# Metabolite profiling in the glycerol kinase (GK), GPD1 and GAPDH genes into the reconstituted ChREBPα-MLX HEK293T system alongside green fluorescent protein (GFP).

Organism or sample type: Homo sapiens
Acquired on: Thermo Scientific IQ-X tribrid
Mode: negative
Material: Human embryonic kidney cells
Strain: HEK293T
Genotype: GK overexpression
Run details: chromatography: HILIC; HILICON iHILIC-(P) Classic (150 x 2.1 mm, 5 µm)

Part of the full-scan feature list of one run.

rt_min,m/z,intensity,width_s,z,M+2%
8.08,569.128,4.9e4,6,-,-
8.08,892.217,3.4e4,6,-,-
8.08,752.193,2.7e4,8,-,-
8.08,903.269,2.5e4,6,-,-
8.08,275.017,2.0e4,6,-,-
8.08,152.996,1.7e4,12,-,-
8.11,526.085,1.8e5,6,-,-
8.11,709.151,8.9e4,6,1,-
8.11,698.099,6.2e4,6,-,-
8.11,479.128,4.2e4,6,-,-
8.11,225.099,3.4e4,11,-,-
8.11,881.164,3.2e4,6,-,-
8.13,171.015,7.3e4,9,-,-
8.13,171.013,6.3e4,11,-,-
8.13,351.006,4.8e4,6,-,-
8.13,212.962,4.1e4,8,-,-
8.13,208.962,3.3e4,9,-,-
8.13,197.003,3.2e4,9,-,-
8.13,366.965,2.5e4,6,-,-
8.13,359.168,2.5e4,9,-,-
8.13,478.090,2.4e4,9,-,-
8.13,248.983,2.4e4,8,-,-
8.13,192.988,2.2e4,9,-,-
8.13,250.973,1.7e4,6,-,-
8.13,380.975,1.5e4,6,-,-
8.13,256.969,1.5e4,9,-,-
8.13,274.980,1.5e4,9,-,-
8.16,468.129,1.5e5,8,1,-
8.16,319.043,6.7e4,6,-,-
8.16,253.050,6.2e4,8,1,-
8.16,327.029,4.9e4,6,-,-
8.16,640.142,2.3e4,6,-,-
8.16,270.931,2.1e4,6,-,-
8.16,173.540,2.0e4,9,-,-
8.16,205.035,1.8e4,9,-,-
8.16,229.083,1.6e4,12,-,-
8.16,117.022,1.3e4,6,-,-
8.19,303.053,1.8e5,5,-,-
8.19,133.014,4.1e4,6,-,-
8.19,495.042,2.8e4,6,-,-
8.21,323.028,1.5e5,11,1,-
8.21,174.088,1.1e5,9,1,-
8.21,131.083,1.0e5,9,1,-
8.21,317.028,7.1e4,6,-,-
8.24,341.004,1.8e5,9,1,-
8.24,124.007,5.9e4,12,-,-
8.24,558.064,2.7e4,8,-,-
8.24,132.868,1.4e4,12,-,-
8.24,423.030,1.3e4,8,-,-
8.26,259.022,1.4e5,8,-,-
8.26,194.997,1.2e5,8,1,-
8.26,248.973,8.4e4,24,-,-
8.26,268.916,8.0e4,7,-,-
8.26,203.067,6.9e4,8,-,-
8.26,171.041,6.3e4,8,-,-
8.26,401.015,4.3e4,9,-,-
8.26,185.057,3.8e4,9,-,-
8.26,274.104,3.6e4,8,-,-
8.26,360.016,3.0e4,9,-,-
8.26,123.902,2.8e4,7,-,-
8.26,166.018,1.7e4,5,-,-
8.26,149.994,1.3e4,14,-,-
8.26,476.074,1.2e4,6,-,-
8.29,121.041,2.0e5,17,-,-
8.29,98.025,1.8e5,13,1,2
8.29,200.986,1.4e5,6,1,-
8.29,80.965,1.3e5,9,-,-
8.29,398.955,1.2e5,6,-,-
8.29,134.047,1.0e5,16,1,-
8.29,789.139,9.6e4,7,1,-
8.29,380.945,8.0e4,4,-,-
8.29,265.148,7.3e4,7,1,-
8.29,96.009,6.9e4,15,-,-
8.29,157.062,6.0e4,16,1,17
8.29,85.004,5.9e4,10,-,-
8.29,114.902,5.9e4,13,-,-
8.29,127.051,5.5e4,13,-,-
8.29,246.968,5.5e4,6,-,-
8.29,95.980,5.1e4,7,1,-
8.29,776.071,4.8e4,6,-,-
8.29,164.072,4.8e4,16,1,-
8.29,116.035,4.8e4,15,-,-
8.29,126.031,4.6e4,16,-,-
8.29,131.035,4.5e4,9,-,-
8.29,75.009,4.4e4,10,-,-
8.29,96.966,4.2e4,12,-,-
8.29,129.056,4.1e4,15,-,-
8.29,82.030,4.1e4,13,-,-
8.29,100.040,3.9e4,15,-,-
8.29,435.145,3.6e4,6,-,-
8.29,270.812,3.5e4,16,-,-
8.29,228.957,3.5e4,6,-,-
8.29,85.029,3.3e4,15,-,-
8.29,166.054,3.2e4,18,-,-
8.29,127.015,3.2e4,16,-,-
8.29,174.947,3.2e4,7,-,-
8.29,160.949,3.1e4,9,-,-
8.29,99.009,3.0e4,21,-,-
8.29,129.039,2.5e4,16,-,-
8.29,87.045,2.3e4,12,-,-
8.29,110.025,2.2e4,16,-,-
8.29,108.012,2.1e4,13,-,-
8.29,140.996,2.1e4,11,-,-
8.29,72.970,2.0e4,7,-,-
8.29,123.045,2.0e4,15,-,-
8.29,131.046,2.0e4,9,-,-
8.29,122.025,1.8e4,18,-,-
8.29,91.040,1.7e4,13,-,-
8.29,83.014,1.7e4,7,-,-
8.29,105.997,1.7e4,13,-,-
8.29,96.960,1.6e4,7,-,-
8.29,193.035,1.5e4,21,-,-
8.29,77.970,1.5e4,6,-,-
8.29,206.946,1.4e4,4,-,-
8.29,177.040,1.4e4,20,-,-
8.31,116.960,1.9e5,7,-,-
8.31,98.967,1.7e5,12,-,-
8.31,839.091,1.6e5,4,-,-
8.31,87.009,1.2e5,15,-,-
8.31,151.518,1.1e5,7,-,-
8.31,102.020,1.1e5,15,-,-
8.31,632.070,1.0e5,10,1,-
8.31,494.047,1.0e5,7,-,-
8.31,248.957,9.6e4,7,-,-
8.31,313.044,8.3e4,6,-,-
8.31,151.521,8.0e4,7,-,-
8.31,121.029,7.3e4,15,-,-
8.31,282.038,6.3e4,7,-,-
8.31,300.049,6.1e4,10,-,-
8.31,710.047,5.8e4,10,1,-
8.31,103.999,4.9e4,7,-,-
8.31,334.125,4.3e4,9,-,-
8.31,115.040,4.3e4,13,-,-
8.31,182.997,3.9e4,15,-,-
8.31,563.067,3.9e4,7,-,-
8.31,855.065,3.7e4,7,-,-
8.31,180.067,3.7e4,9,-,-
8.31,684.051,3.5e4,7,-,-
8.31,93.034,3.4e4,10,-,-
8.31,86.025,3.4e4,10,-,-
8.31,181.071,3.2e4,15,-,-
8.31,71.014,3.1e4,10,-,-
8.31,201.017,3.0e4,9,-,-
8.31,212.075,2.9e4,13,-,-
8.31,84.009,2.9e4,10,-,-
8.31,487.099,2.9e4,6,-,-
8.31,614.060,2.8e4,12,-,-
8.31,283.264,2.8e4,15,1,-
8.31,236.078,2.7e4,6,-,-
8.31,631.073,2.6e4,9,-,-
8.31,135.045,2.6e4,17,-,-
8.31,118.992,2.4e4,13,-,-
8.31,97.041,2.4e4,13,-,-
8.31,124.040,2.3e4,15,-,-
8.31,178.051,2.3e4,12,-,-
8.31,151.768,2.2e4,7,-,-
8.31,94.030,2.1e4,10,-,-
8.31,131.091,2.1e4,7,-,-
8.31,428.026,2.0e4,6,-,-
8.31,133.052,1.9e4,12,-,-
8.31,72.009,1.8e4,10,-,-
8.31,336.510,1.8e4,6,-,-
8.31,105.019,1.8e4,13,-,-
8.31,602.145,1.7e4,9,-,-
8.31,75.633,1.6e4,9,-,-
8.31,126.056,1.6e4,13,-,-
8.31,140.046,1.5e4,15,-,-
8.31,151.772,1.5e4,7,-,-
8.31,100.004,1.5e4,10,-,-
8.31,75.634,1.5e4,9,-,-
8.31,709.050,1.3e4,6,-,-
8.31,166.975,1.3e4,12,-,-
8.31,219.175,1.3e4,9,-,-
8.31,197.097,1.3e4,15,-,-
8.31,118.958,1.3e4,12,-,-
8.34,380.026,9.8e4,9,-,-
8.34,610.066,2.6e4,9,2,-
8.34,139.897,1.2e4,12,-,-
8.36,393.094,5.2e4,9,-,-
8.36,382.042,2.0e4,9,-,-
8.36,83.025,1.8e4,9,-,-
8.36,591.061,1.7e4,6,-,-
8.36,116.900,1.6e4,13,-,-
8.39,78.961,1.4e5,6,-,-
8.39,501.030,1.1e5,7,-,-
8.39,78.961,1.0e5,7,-,-
8.39,78.962,8.4e4,4,-,-
8.39,211.025,7.2e4,9,-,-
8.39,604.130,5.0e4,7,1,-
8.39,403.053,4.4e4,6,-,-
8.39,80.963,4.1e4,9,-,-
8.39,102.970,4.0e4,9,-,-
8.39,815.165,3.0e4,6,-,-
8.39,78.963,2.7e4,7,-,-
8.39,614.089,2.5e4,6,-,-
8.39,200.947,2.1e4,6,-,-
8.39,78.964,2.0e4,4,-,-
8.39,193.015,1.5e4,9,-,-
8.41,247.984,9.4e4,10,-,-
8.41,459.020,3.0e4,6,-,-
